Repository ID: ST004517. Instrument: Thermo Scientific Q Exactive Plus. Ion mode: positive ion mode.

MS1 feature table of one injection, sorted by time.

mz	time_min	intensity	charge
459.596	11.15	7.9e5	3
561.345	11.15	7.3e5	2
472.936	11.15	6.8e5	3
478.612	11.15	6.7e5	3
489.267	11.15	6.3e5	2
561.595	11.15	6.3e5	-
597.375	11.15	6.0e5	-
617.187	11.15	6.0e5	-
617.387	11.15	5.5e5	-
542.988	11.16	3.1e6	3
591.120	11.16	1.4e6	2
620.592	11.16	1.4e6	-
590.869	11.16	1.3e6	2
605.979	11.16	1.2e6	-
620.793	11.16	1.1e6	-
531.637	11.16	1.1e6	3
537.313	11.16	9.8e5	3
620.391	11.16	8.7e5	-
605.577	11.16	8.1e5	-
525.962	11.16	8.0e5	3
606.971	11.16	5.9e5	-
805.465	11.16	5.9e5	2
582.358	11.16	5.8e5	-
607.172	11.16	5.8e5	-
582.158	11.16	5.7e5	-
578.351	11.16	5.5e5	-
629.398	11.17	1.5e6	-
605.778	11.17	1.3e6	-
629.598	11.17	1.2e6	-
629.197	11.17	9.5e5	-
527.504	11.17	7.4e5	-
572.352	11.17	7.1e5	2
572.602	11.17	6.8e5	-
590.963	11.17	6.1e5	-
606.180	11.17	5.8e5	-
591.164	11.17	5.5e5	-
333.263	11.17	5.5e5	-
768.429	11.17	5.4e5	2
557.664	11.19	3.5e6	3
498.962	11.19	2.1e6	3
614.583	11.19	1.6e6	-
638.202	11.19	1.5e6	-
602.126	11.19	1.4e6	-
601.875	11.19	1.3e6	2
638.403	11.19	1.2e6	-
551.988	11.19	1.2e6	3
614.784	11.19	1.0e6	-
474.272	11.19	9.6e5	3
546.312	11.19	9.5e5	3
540.637	11.19	9.3e5	3
614.382	11.19	8.8e5	-
487.611	11.19	8.6e5	3
493.287	11.19	8.5e5	3
623.188	11.19	8.2e5	-
638.002	11.19	8.2e5	-
534.674	11.19	7.2e5	3
583.608	11.19	6.8e5	-
623.790	11.19	6.6e5	-
604.368	11.19	5.8e5	-
601.163	11.19	5.7e5	1
827.479	11.19	5.3e5	-
624.580	11.19	5.3e5	-
613.133	11.20	1.3e6	-
542.179	11.20	1.3e6	-
623.388	11.20	1.2e6	2
612.882	11.20	1.2e6	2
623.589	11.20	1.0e6	-
262.238	11.20	1.0e6	-
511.283	11.20	8.8e5	-
647.008	11.20	8.4e5	-
583.355	11.20	8.3e5	2
542.012	11.20	7.5e5	3
608.574	11.20	6.3e5	-
646.807	11.20	5.6e5	-
506.278	11.21	2.7e6	1
647.307	11.21	2.3e6	1
513.637	11.21	2.0e6	3
453.230	11.21	1.2e6	-
560.988	11.21	1.1e6	-
566.663	11.21	9.4e5	3
502.286	11.21	9.0e5	3
507.962	11.21	8.9e5	3
632.394	11.21	8.4e5	-
496.611	11.21	7.4e5	3
632.193	11.21	6.5e5	-
555.647	11.21	6.3e5	-
549.349	11.21	5.7e5	-
572.339	11.23	2.8e6	3
488.947	11.23	1.1e6	3
624.139	11.23	9.7e5	-
640.998	11.23	8.2e5	-
594.363	11.23	6.4e5	2
641.199	11.23	6.1e5	-
594.614	11.23	5.9e5	-
640.798	11.23	5.7e5	-
664.819	11.23	5.3e5	-
587.014	11.24	2.8e6	3
528.313	11.24	2.2e6	3
469.352	11.24	1.6e6	-
564.192	11.24	1.2e6	-
635.146	11.24	1.0e6	-
575.663	11.24	1.0e6	-
556.854	11.24	1.0e6	-
522.638	11.24	8.9e5	3
634.895	11.24	8.9e5	2
443.341	11.24	8.6e5	-
564.025	11.24	6.9e5	-
605.370	11.24	6.3e5	2
626.384	11.24	5.7e5	-
605.621	11.24	5.2e5	-
503.622	11.25	1.2e6	3
581.339	11.25	1.0e6	3
571.530	11.25	9.7e5	-
516.962	11.25	9.1e5	3
569.988	11.25	7.9e5	3
401.231	11.25	5.3e5	-
578.868	11.27	1.0e6	3
596.014	11.27	1.0e6	3
590.338	11.27	9.9e5	3
584.663	11.27	8.3e5	3
667.415	11.27	7.2e5	-
559.184	11.27	6.5e5	-
646.153	11.27	6.4e5	-
578.700	11.27	6.2e5	3
645.902	11.27	5.4e5	-
442.337	11.28	3.6e6	-
542.989	11.28	2.9e6	3
601.690	11.28	2.8e6	3
518.298	11.28	1.8e6	3
586.205	11.28	1.4e6	-
537.313	11.28	1.1e6	3
531.638	11.28	1.1e6	3
529.334	11.28	9.5e5	-
525.962	11.28	9.4e5	3
627.382	11.28	7.3e5	-
657.159	11.28	5.6e5	-
583.368	11.28	5.3e5	-
656.908	11.28	5.2e5	-
627.635	11.28	5.2e5	-
830.577	11.29	4.2e6	-
616.365	11.29	4.0e6	3
835.532	11.29	3.0e6	1
557.664	11.29	2.9e6	3
576.999	11.29	1.8e6	3
600.881	11.29	1.5e6	-
524.321	11.29	1.4e6	-
605.014	11.29	1.3e6	3
610.690	11.29	1.3e6	3
599.337	11.29	1.2e6	3
593.375	11.29	1.2e6	3
600.713	11.29	1.0e6	-
546.313	11.29	1.0e6	3
638.389	11.29	9.4e5	-
555.309	11.29	9.2e5	2
456.317	11.29	9.1e5	-
638.641	11.29	8.5e5	-
540.637	11.29	8.4e5	-
429.261	11.29	8.3e5	-
573.860	11.29	6.7e5	-
649.398	11.29	6.5e5	2
512.622	11.29	6.2e5	3
353.247	11.29	5.8e5	-
506.946	11.29	5.5e5	-
466.316	11.29	5.3e5	-
631.041	11.31	2.8e6	3
532.973	11.31	1.6e6	3
348.274	11.31	1.4e6	-
551.989	11.31	1.1e6	3
587.286	11.31	1.0e6	-
546.945	11.31	9.3e5	-
619.690	11.31	9.3e5	3
625.366	11.31	8.9e5	3
614.014	11.31	8.6e5	3
588.535	11.31	7.6e5	-
649.647	11.31	5.9e5	-
588.370	11.31	5.6e5	-
515.947	11.31	5.3e5	-
572.674	11.32	2.1e6	-
566.665	11.32	8.6e5	-
561.323	11.32	7.0e5	-
527.298	11.32	6.9e5	3
555.750	11.32	6.8e5	-
603.211	11.32	6.2e5	-
521.622	11.32	5.9e5	3
603.378	11.32	5.3e5	-
391.284	11.33	3.9e6	1
645.716	11.33	2.5e6	3
547.648	11.33	1.8e6	3
355.263	11.33	1.2e6	-
640.041	11.33	8.9e5	3
634.365	11.33	7.3e5	3
541.973	11.33	6.9e5	3
628.690	11.33	6.2e5	3
536.298	11.33	6.1e5	3
564.354	11.33	6.0e5	-
660.391	11.35	2.5e6	3
562.324	11.35	1.6e6	3
573.361	11.35	1.1e6	-
575.999	11.35	1.1e6	-
368.264	11.35	9.8e5	1
649.041	11.35	9.1e5	3
654.717	11.35	7.5e5	3
403.102	11.35	7.0e5	-
643.700	11.35	6.8e5	-
556.649	11.35	6.2e5	3
538.338	11.36	3.9e6	1
405.264	11.36	1.8e6	-
582.364	11.36	6.5e5	-
550.972	11.36	5.7e5	3
351.238	11.36	5.6e5	-
591.171	11.36	5.2e5	-
675.067	11.37	1.8e6	3
605.015	11.37	7.5e5	-
246.161	11.37	6.9e5	-
669.392	11.37	6.7e5	3
565.648	11.37	5.7e5	3
663.717	11.37	5.7e5	3
658.041	11.37	5.3e5	-
689.743	11.39	1.7e6	3
591.674	11.39	1.5e6	3
418.189	11.39	8.3e5	-
552.308	11.39	5.7e5	3
704.418	11.40	1.4e6	3
665.387	11.40	1.1e6	-
586.000	11.40	6.7e5	3
606.350	11.41	1.9e6	3
607.312	11.41	1.5e6	1
719.093	11.41	1.1e6	3
679.727	11.41	8.9e5	3
499.803	11.41	7.7e5	2
489.047	11.41	7.5e5	-
643.361	11.41	7.2e5	1
640.041	11.41	6.4e5	-
488.796	11.41	6.3e5	-
581.658	11.41	5.9e5	3
600.676	11.41	5.4e5	-
533.293	11.41	5.3e5	2
304.160	11.41	5.3e5	-
469.110	11.42	4.3e6	1
555.086	11.42	1.7e6	-
621.025	11.42	1.6e6	3
510.809	11.42	1.1e6	2
566.343	11.42	1.1e6	-
237.076	11.42	1.1e6	-
694.402	11.42	9.4e5	3
500.054	11.42	8.6e5	-
733.768	11.42	7.9e5	3
403.321	11.42	6.5e5	-
596.333	11.42	5.8e5	3
557.328	11.42	5.8e5	-
609.674	11.42	5.7e5	3
385.091	11.42	5.4e5	-
635.701	11.44	1.3e6	3
576.848	11.44	1.3e6	-
521.816	11.44	1.3e6	2
522.066	11.44	1.2e6	-
511.060	11.44	1.1e6	-
709.078	11.44	7.5e5	3
564.079	11.44	6.7e5	-
513.302	11.44	6.1e5	-
577.601	11.44	6.1e5	-
517.559	11.44	5.8e5	-
748.444	11.44	5.7e5	3
559.821	11.44	5.2e5	2
398.342	11.45	2.2e6	1
532.822	11.45	1.5e6	2
510.342	11.45	1.3e6	-
533.073	11.45	1.3e6	-
650.376	11.45	1.2e6	3
665.051	11.45	9.5e5	1
575.336	11.45	8.5e5	-
588.607	11.45	6.6e5	-
723.753	11.45	6.1e5	3
520.303	11.45	5.9e5	-
570.828	11.45	5.8e5	2
575.085	11.45	5.7e5	2
687.387	11.45	5.6e5	-
520.052	11.45	5.5e5	-
528.566	11.45	5.4e5	2
528.817	11.45	5.4e5	-
611.009	11.45	5.3e5	3
579.341	11.45	5.2e5	-
599.112	11.46	1.5e6	-
544.079	11.46	1.5e6	2
543.829	11.46	1.4e6	2
258.161	11.46	1.3e6	-
598.861	11.46	1.2e6	1
665.720	11.46	6.6e5	-
593.092	11.46	6.0e5	-
592.841	11.46	5.9e5	2
503.297	11.46	5.7e5	2
503.549	11.46	5.6e5	-
516.046	11.46	5.4e5	-
566.093	11.48	1.8e6	-
621.125	11.48	1.7e6	-
554.835	11.48	1.5e6	2
620.874	11.48	1.2e6	2
609.868	11.48	1.2e6	2
525.561	11.48	8.4e5	-
514.304	11.48	8.2e5	-
514.555	11.48	8.0e5	-
561.837	11.48	7.0e5	-
542.316	11.48	6.9e5	-
537.808	11.48	6.7e5	-
550.578	11.48	6.4e5	2
621.627	11.48	6.2e5	-
557.580	11.48	5.8e5	-
604.099	11.48	5.8e5	-
610.620	11.48	5.5e5	-
616.869	11.48	5.5e5	-
461.290	11.48	5.4e5	-
555.587	11.48	5.4e5	-
542.065	11.48	5.3e5	1
577.099	11.49	1.9e6	-
632.132	11.49	1.5e6	2
565.842	11.49	1.4e6	-
643.138	11.49	1.3e6	2
577.350	11.49	1.3e6	-
642.887	11.49	1.2e6	2
547.323	11.49	1.2e6	2
536.316	11.49	1.1e6	2
536.568	11.49	1.1e6	-
631.881	11.49	1.1e6	2
525.311	11.49	8.3e5	2
550.340	11.49	8.1e5	-
564.329	11.49	6.3e5	-
572.843	11.49	6.1e5	-
549.066	11.49	6.0e5	1
568.586	11.49	6.0e5	-
553.322	11.49	5.9e5	-
630.369	11.49	5.9e5	-
561.585	11.49	5.8e5	-
553.072	11.49	5.7e5	2
568.334	11.49	5.5e5	2
566.594	11.49	5.3e5	-
572.592	11.49	5.2e5	2
373.274	11.50	1.8e6	-
588.106	11.50	1.7e6	-
587.855	11.50	1.6e6	2
654.145	11.50	1.5e6	-
558.330	11.50	1.3e6	2
558.581	11.50	1.2e6	-
599.363	11.50	1.1e6	-
665.151	11.50	1.0e6	2
547.574	11.50	1.0e6	-
653.894	11.50	9.6e5	2
613.614	11.50	9.4e5	-
664.900	11.50	9.0e5	2
599.614	11.50	6.8e5	-
582.085	11.50	6.6e5	1
586.092	11.50	6.1e5	2
583.598	11.50	6.1e5	-
594.605	11.50	6.0e5	-
583.849	11.50	6.0e5	-
579.593	11.50	5.9e5	-
590.599	11.50	5.7e5	-
571.079	11.50	5.7e5	-
508.181	11.52	2.3e6	-
491.155	11.52	1.9e6	-
513.136	11.52	1.9e6	-
610.119	11.52	1.7e6	-
569.588	11.52	1.5e6	-
569.337	11.52	1.4e6	2
440.322	11.52	1.3e6	1
580.342	11.52	1.0e6	2
580.594	11.52	1.0e6	2
676.158	11.52	9.9e5	-
687.164	11.52	9.6e5	-
675.907	11.52	8.2e5	2
698.171	11.52	7.7e5	-
646.633	11.52	6.3e5	-
635.878	11.52	6.2e5	-
686.914	11.52	5.9e5	2
605.862	11.52	5.7e5	-
646.382	11.52	5.4e5	-
576.087	11.52	5.2e5	-
379.296	11.53	2.8e6	-
591.601	11.53	1.1e6	-
602.607	11.53	1.0e6	-
591.350	11.53	8.7e5	2
657.388	11.53	5.3e5	2
303.171	11.54	2.7e6	1
624.620	11.54	1.1e6	-
613.363	11.54	1.0e6	2
300.160	11.54	9.9e5	-
635.627	11.54	8.6e5	-
602.356	11.54	8.3e5	2
624.369	11.54	7.2e5	2
535.728	11.54	6.6e5	-
466.316	11.54	6.4e5	-
544.533	11.54	6.3e5	-
562.144	11.56	8.1e5	-
570.949	11.56	7.5e5	-
579.754	11.56	6.9e5	-
553.339	11.56	6.5e5	-
657.640	11.56	6.4e5	-
588.560	11.56	6.4e5	-
553.138	11.56	6.1e5	-
646.884	11.56	5.9e5	-
571.150	11.56	5.8e5	-
